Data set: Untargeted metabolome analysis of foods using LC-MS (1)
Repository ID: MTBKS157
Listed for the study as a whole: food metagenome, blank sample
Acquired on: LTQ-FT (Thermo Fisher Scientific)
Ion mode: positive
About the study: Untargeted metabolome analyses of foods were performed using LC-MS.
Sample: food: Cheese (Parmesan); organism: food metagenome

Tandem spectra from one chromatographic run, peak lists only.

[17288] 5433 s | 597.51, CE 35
- 314.40 / 112
- 337.39 / 249
- 396.72 / 107
- 413.26 / 151
- 466.73 / 246
- 467.60 / 412
- 484.87 / 130
- 517.37 / 104
- 525.92 / 292
- 532.58 / 100
- 550.40 / 146
- 561.43 / 148
- 579.21 / 999
- 582.30 / 206

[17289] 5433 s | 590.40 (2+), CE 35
- 273.49 / 218
- 295.50 / 149
- 330.68 / 138
- 339.31 / 115
- 374.50 / 189
- 396.42 / 226
- 510.20 / 141
- 518.84 / 999
- 519.53 / 249
- 559.97 / 122
- 573.49 / 264
- 696.45 / 214
- 942.65 / 118
- 1036.45 / 216

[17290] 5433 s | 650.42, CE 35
- 218.74 / 71
- 331.11 / 66
- 333.24 / 53
- 335.26 / 561
- 336.37 / 52
- 352.42 / 373
- 353.25 / 999
- 354.25 / 209
- 533.79 / 134
- 538.94 / 178
- 540.19 / 349
- 571.75 / 62
- 632.59 / 51
- 633.54 / 142

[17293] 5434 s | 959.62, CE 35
- 391.11 / 67
- 411.69 / 67
- 477.49 / 319
- 480.10 / 999
- 493.26 / 174
- 592.87 / 198
- 635.00 / 81
- 720.56 / 370
- 831.41 / 245
- 841.29 / 59
- 883.60 / 81
- 926.21 / 256
- 941.51 / 81

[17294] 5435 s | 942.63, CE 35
- 337.23 / 56
- 431.15 / 38
- 470.45 / 39
- 539.89 / 42
- 568.71 / 48
- 572.82 / 54
- 599.72 / 101
- 661.27 / 47
- 676.97 / 50
- 689.76 / 53
- 795.91 / 71
- 837.45 / 89
- 881.16 / 237
- 925.42 / 999

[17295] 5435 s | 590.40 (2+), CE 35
- 221.07 / 164
- 251.49 / 124
- 291.46 / 140
- 308.85 / 110
- 330.58 / 110
- 352.66 / 170
- 374.49 / 131
- 518.77 / 999
- 559.88 / 117
- 572.56 / 169
- 652.51 / 111
- 696.44 / 169
- 854.45 / 114
- 942.37 / 105

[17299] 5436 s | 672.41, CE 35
- 373.36 / 25
- 551.26 / 161
- 567.28 / 63
- 654.87 / 363
- 655.48 / 999

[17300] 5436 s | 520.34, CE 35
- 184.07 / 296
- 222.28 / 22
- 263.27 / 40
- 281.49 / 26
- 432.65 / 40
- 449.57 / 34
- 502.43 / 999

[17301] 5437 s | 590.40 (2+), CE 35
- 251.60 / 98
- 317.40 / 101
- 330.62 / 93
- 352.49 / 87
- 374.62 / 99
- 396.91 / 94
- 518.89 / 999
- 537.81 / 97
- 559.61 / 116
- 572.65 / 117
- 573.42 / 155
- 784.50 / 129
- 854.51 / 93
- 986.46 / 153

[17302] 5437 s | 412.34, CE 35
- 165.97 / 39
- 183.38 / 40
- 211.11 / 24
- 228.75 / 69
- 261.05 / 53
- 268.42 / 33
- 285.40 / 68
- 326.40 / 41
- 365.10 / 26
- 381.45 / 41
- 393.39 / 82
- 394.40 / 999
- 395.59 / 51

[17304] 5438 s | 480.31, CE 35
- 339.40 / 457
- 419.24 / 65
- 462.22 / 999

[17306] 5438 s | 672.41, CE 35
- 373.16 / 40
- 416.93 / 29
- 551.25 / 182
- 567.27 / 20
- 637.14 / 23
- 654.71 / 72
- 655.41 / 999

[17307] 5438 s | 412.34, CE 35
- 270.92 / 33
- 277.08 / 24
- 295.32 / 26
- 298.13 / 24
- 338.30 / 22
- 363.45 / 29
- 367.85 / 27
- 376.26 / 28
- 394.28 / 999
- 395.26 / 23

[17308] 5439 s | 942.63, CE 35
- 278.71 / 107
- 290.99 / 97
- 600.97 / 137
- 642.66 / 366
- 645.48 / 149
- 722.57 / 216
- 799.39 / 209
- 809.46 / 95
- 814.79 / 108
- 826.61 / 155
- 884.39 / 340
- 905.84 / 194
- 924.60 / 206
- 925.71 / 999

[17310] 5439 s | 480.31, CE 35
- 339.36 / 540
- 419.21 / 65
- 462.21 / 999

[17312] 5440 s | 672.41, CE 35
- 551.34 / 124
- 655.23 / 999

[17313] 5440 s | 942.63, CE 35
- 432.46 / 211
- 490.08 / 121
- 596.50 / 161
- 661.42 / 469
- 831.35 / 319
- 884.66 / 141
- 925.42 / 999

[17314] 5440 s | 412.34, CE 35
- 294.34 / 23
- 362.85 / 29
- 370.24 / 36
- 377.20 / 24
- 394.32 / 999
- 395.35 / 47

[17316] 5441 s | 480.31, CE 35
- 339.33 / 631
- 419.23 / 115
- 462.22 / 999

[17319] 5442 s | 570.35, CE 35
- 184.22 / 127
- 273.64 / 61
- 297.95 / 50
- 335.42 / 48
- 354.01 / 52
- 375.51 / 74
- 450.46 / 72
- 468.25 / 47
- 497.77 / 142
- 499.04 / 110
- 551.82 / 99
- 552.47 / 999
- 553.26 / 165
- 561.00 / 295

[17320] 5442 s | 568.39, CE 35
- 220.98 / 119
- 243.23 / 111
- 273.30 / 124
- 317.66 / 208
- 330.62 / 229
- 374.68 / 261
- 422.69 / 109
- 484.92 / 182
- 496.68 / 999
- 497.42 / 102
- 498.80 / 108
- 509.41 / 112
- 550.08 / 159
- 551.32 / 427

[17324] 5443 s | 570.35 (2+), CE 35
- 184.02 / 236
- 266.29 / 49
- 295.87 / 86
- 340.41 / 55
- 374.88 / 51
- 463.68 / 78
- 495.15 / 68
- 497.83 / 211
- 499.31 / 62
- 538.58 / 65
- 551.95 / 328
- 552.58 / 999
- 795.65 / 67
- 997.78 / 93

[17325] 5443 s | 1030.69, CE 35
- 397.27 / 213
- 403.68 / 78
- 405.45 / 391
- 573.30 / 310
- 617.51 / 256
- 936.63 / 65
- 968.75 / 127
- 1013.30 / 999

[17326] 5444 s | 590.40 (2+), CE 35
- 221.18 / 56
- 243.02 / 64
- 289.49 / 52
- 291.18 / 84
- 317.46 / 75
- 330.59 / 57
- 352.95 / 100
- 374.74 / 156
- 518.91 / 999
- 520.14 / 58
- 740.46 / 54
- 784.45 / 93
- 810.52 / 64
- 1036.36 / 63

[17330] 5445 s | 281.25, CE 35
- 161.72 / 22
- 170.92 / 23
- 179.74 / 23
- 183.93 / 28
- 193.18 / 22
- 194.11 / 22
- 198.15 / 53
- 199.58 / 49
- 211.10 / 22
- 212.18 / 64
- 246.28 / 73
- 247.18 / 31
- 254.32 / 23
- 264.25 / 999

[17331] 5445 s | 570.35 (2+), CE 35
- 164.22 / 45
- 184.10 / 111
- 317.21 / 46
- 497.68 / 114
- 498.51 / 60
- 520.43 / 55
- 521.28 / 38
- 552.57 / 999
- 561.03 / 89
- 654.28 / 40
- 777.71 / 47
- 812.38 / 39
- 859.91 / 104
- 1138.02 / 40

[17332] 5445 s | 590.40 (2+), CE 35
- 251.67 / 191
- 273.60 / 151
- 291.31 / 123
- 295.47 / 121
- 317.75 / 101
- 352.46 / 116
- 374.92 / 105
- 396.59 / 119
- 441.45 / 103
- 518.90 / 999
- 537.85 / 102
- 581.70 / 174
- 696.25 / 140
- 898.55 / 166

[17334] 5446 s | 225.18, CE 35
- 164.99 / 31
- 189.11 / 131
- 207.14 / 999

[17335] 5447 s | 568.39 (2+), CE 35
- 221.23 / 108
- 251.55 / 115
- 308.61 / 109
- 374.62 / 80
- 396.71 / 125
- 429.21 / 75
- 496.77 / 999
- 515.84 / 202
- 549.86 / 159
- 550.80 / 298
- 551.47 / 159
- 652.59 / 99
- 854.68 / 89
- 898.81 / 101

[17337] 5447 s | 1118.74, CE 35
- 371.30 / 296
- 458.48 / 443
- 705.37 / 265
- 1101.64 / 999

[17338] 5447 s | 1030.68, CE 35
- 397.18 / 407
- 441.54 / 999
- 482.62 / 464
- 661.48 / 463
- 837.28 / 859
- 890.03 / 245
- 951.31 / 614
- 1013.47 / 442

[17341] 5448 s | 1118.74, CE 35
- 351.18 / 97
- 617.68 / 299
- 777.78 / 336
- 806.34 / 381
- 1062.07 / 999
- 1082.50 / 290
- 1101.79 / 207

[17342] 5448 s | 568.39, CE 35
- 163.22 / 91
- 220.98 / 102
- 251.59 / 83
- 273.33 / 94
- 300.28 / 88
- 352.62 / 103
- 374.68 / 177
- 396.43 / 99
- 397.28 / 132
- 418.80 / 125
- 427.71 / 88
- 463.63 / 112
- 496.80 / 999
- 550.30 / 177

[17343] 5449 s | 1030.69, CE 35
- 348.34 / 124
- 391.33 / 85
- 649.56 / 62
- 731.08 / 62
- 843.10 / 79
- 916.19 / 88
- 1013.12 / 999
- 1013.79 / 192

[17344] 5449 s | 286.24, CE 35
- 155.89 / 33
- 160.90 / 65
- 206.86 / 54
- 211.07 / 330
- 224.83 / 48
- 240.32 / 90
- 251.03 / 142
- 268.28 / 999
- 269.17 / 133

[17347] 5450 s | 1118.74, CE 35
- 341.89 / 63
- 353.44 / 64
- 379.20 / 121
- 392.75 / 31
- 466.66 / 63
- 574.92 / 61
- 645.16 / 42
- 747.28 / 56
- 755.05 / 31
- 963.52 / 35
- 969.45 / 28
- 995.15 / 25
- 1009.90 / 52
- 1101.51 / 999

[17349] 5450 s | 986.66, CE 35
- 287.30 / 578
- 291.03 / 237
- 323.22 / 245
- 379.09 / 415
- 439.52 / 290
- 842.94 / 406
- 843.71 / 113
- 939.80 / 140
- 969.04 / 999
- 969.70 / 253

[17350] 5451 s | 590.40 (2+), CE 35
- 273.38 / 295
- 326.53 / 97
- 329.86 / 111
- 465.70 / 97
- 471.79 / 130
- 510.18 / 182
- 518.84 / 999
- 519.56 / 117
- 572.14 / 150
- 696.43 / 131
- 854.51 / 196
- 872.23 / 105
- 898.70 / 113
- 943.07 / 179

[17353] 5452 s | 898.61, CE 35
- 291.69 / 57
- 377.01 / 37
- 510.90 / 63
- 517.23 / 73
- 556.86 / 42
- 632.92 / 38
- 652.44 / 44
- 755.27 / 42
- 793.56 / 53
- 837.31 / 59
- 850.45 / 38
- 852.07 / 50
- 880.79 / 435
- 881.50 / 999

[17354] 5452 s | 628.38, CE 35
- 330.30 / 43
- 401.34 / 53
- 504.96 / 42
- 507.36 / 307
- 584.23 / 38
- 609.66 / 21
- 611.23 / 999

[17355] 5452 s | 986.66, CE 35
- 468.83 / 108
- 478.46 / 118
- 493.16 / 75
- 508.74 / 135
- 511.44 / 158
- 573.18 / 54
- 575.77 / 88
- 597.16 / 75
- 612.59 / 60
- 689.58 / 142
- 763.18 / 72
- 943.35 / 82
- 951.56 / 61
- 969.42 / 999

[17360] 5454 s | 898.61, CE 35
- 265.19 / 36
- 291.12 / 53
- 309.19 / 53
- 317.24 / 52
- 469.36 / 40
- 551.20 / 61
- 555.20 / 39
- 562.38 / 55
- 606.54 / 51
- 652.90 / 80
- 705.71 / 36
- 793.48 / 66
- 837.70 / 48
- 881.46 / 999

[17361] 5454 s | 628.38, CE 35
- 507.25 / 142
- 582.71 / 21
- 611.17 / 999

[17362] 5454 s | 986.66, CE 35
- 306.90 / 80
- 315.88 / 61
- 335.04 / 97
- 447.25 / 63
- 529.13 / 242
- 573.03 / 78
- 642.71 / 196
- 749.57 / 166
- 863.61 / 68
- 924.97 / 92
- 940.73 / 51
- 950.74 / 82
- 954.37 / 99
- 969.35 / 999

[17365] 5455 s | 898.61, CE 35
- 309.11 / 67
- 311.16 / 63
- 335.17 / 104
- 505.77 / 66
- 573.50 / 74
- 599.82 / 91
- 617.45 / 82
- 702.54 / 70
- 769.07 / 64
- 837.56 / 119
- 851.62 / 68
- 862.62 / 107
- 881.32 / 999
- 882.06 / 62

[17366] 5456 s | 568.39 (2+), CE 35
- 251.69 / 96
- 273.65 / 166
- 295.70 / 68
- 330.70 / 128
- 352.73 / 110
- 374.74 / 83
- 496.92 / 999
- 515.88 / 93
- 550.60 / 108
- 551.42 / 117
- 559.87 / 70
- 608.45 / 81
- 854.45 / 70
- 898.60 / 81

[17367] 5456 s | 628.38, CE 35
- 417.19 / 44
- 507.15 / 213
- 600.74 / 22
- 610.58 / 33
- 611.31 / 999

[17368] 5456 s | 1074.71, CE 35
- 468.71 / 512
- 573.37 / 126
- 810.86 / 74
- 827.40 / 516
- 904.44 / 212
- 1057.45 / 999
- 1058.22 / 289

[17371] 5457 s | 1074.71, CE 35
- 353.47 / 50
- 372.18 / 50
- 451.24 / 39
- 475.41 / 116
- 552.94 / 74
- 573.02 / 99
- 601.33 / 79
- 705.33 / 75
- 748.67 / 138
- 938.47 / 104
- 969.89 / 41
- 1039.05 / 205
- 1041.52 / 66
- 1057.56 / 999

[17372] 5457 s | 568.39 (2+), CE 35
- 207.24 / 204
- 273.91 / 252
- 374.61 / 192
- 415.12 / 226
- 418.80 / 218
- 462.42 / 249
- 496.78 / 999
- 497.55 / 376
- 547.39 / 174
- 552.74 / 156
- 588.23 / 183
- 696.47 / 290
- 767.62 / 150
- 992.63 / 174

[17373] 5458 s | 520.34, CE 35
- 184.07 / 238
- 247.24 / 57
- 370.13 / 26
- 376.43 / 28
- 385.14 / 33
- 416.37 / 31
- 501.85 / 133
- 502.49 / 999
- 511.73 / 28

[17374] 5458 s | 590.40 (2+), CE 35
- 235.03 / 249
- 272.77 / 256
- 295.31 / 486
- 352.26 / 346
- 396.71 / 357
- 422.89 / 513
- 474.90 / 259
- 476.79 / 235
- 518.79 / 999
- 559.60 / 704
- 572.01 / 262
- 608.67 / 274
- 898.70 / 523
- 943.51 / 208

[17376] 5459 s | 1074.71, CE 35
- 307.08 / 62
- 360.87 / 128
- 574.27 / 62
- 601.43 / 47
- 617.63 / 104
- 705.16 / 145
- 837.38 / 134
- 881.33 / 76
- 969.31 / 97
- 1057.57 / 999

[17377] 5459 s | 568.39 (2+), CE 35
- 243.00 / 110
- 295.60 / 64
- 317.07 / 81
- 317.84 / 115
- 330.75 / 97
- 496.73 / 999
- 497.44 / 440
- 537.90 / 83
- 551.12 / 114
- 559.79 / 116
- 652.30 / 86
- 696.36 / 141
- 855.76 / 66
- 992.47 / 150

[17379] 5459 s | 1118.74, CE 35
- 350.46 / 339
- 353.37 / 135
- 578.98 / 132
- 704.90 / 114
- 731.70 / 397
- 908.65 / 396
- 1057.45 / 408
- 1077.66 / 123
- 1081.76 / 636
- 1101.31 / 396
- 1102.52 / 999

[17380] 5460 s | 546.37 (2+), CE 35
- 273.58 / 59
- 291.17 / 59
- 352.57 / 128
- 362.13 / 54
- 374.77 / 66
- 396.67 / 57
- 474.94 / 999
- 515.78 / 68
- 528.14 / 47
- 608.39 / 74
- 652.29 / 60
- 854.38 / 53
- 942.51 / 51
- 948.38 / 129

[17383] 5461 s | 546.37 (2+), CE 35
- 221.05 / 125
- 379.23 / 209
- 397.14 / 171
- 415.32 / 72
- 439.59 / 86
- 466.18 / 195
- 474.92 / 999
- 476.16 / 78
- 608.26 / 157
- 696.56 / 110
- 855.17 / 143
- 880.46 / 77
- 898.57 / 102
- 949.52 / 91

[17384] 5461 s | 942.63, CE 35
- 289.14 / 92
- 308.75 / 37
- 335.09 / 77
- 352.99 / 90
- 463.38 / 27
- 513.10 / 74
- 581.67 / 42
- 601.76 / 182
- 606.67 / 83
- 650.34 / 74
- 771.27 / 47
- 881.26 / 42
- 922.64 / 77
- 925.26 / 999

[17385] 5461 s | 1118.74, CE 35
- 343.97 / 28
- 353.02 / 170
- 378.83 / 77
- 443.07 / 31
- 469.37 / 98
- 829.59 / 43
- 1073.49 / 48
- 1101.46 / 999
- 1102.46 / 120

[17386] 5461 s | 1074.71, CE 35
- 352.18 / 118
- 511.30 / 203
- 530.79 / 210
- 548.29 / 158
- 602.62 / 260
- 706.60 / 172
- 924.88 / 124
- 939.55 / 124
- 1042.52 / 261
- 1057.52 / 132
- 1058.66 / 999
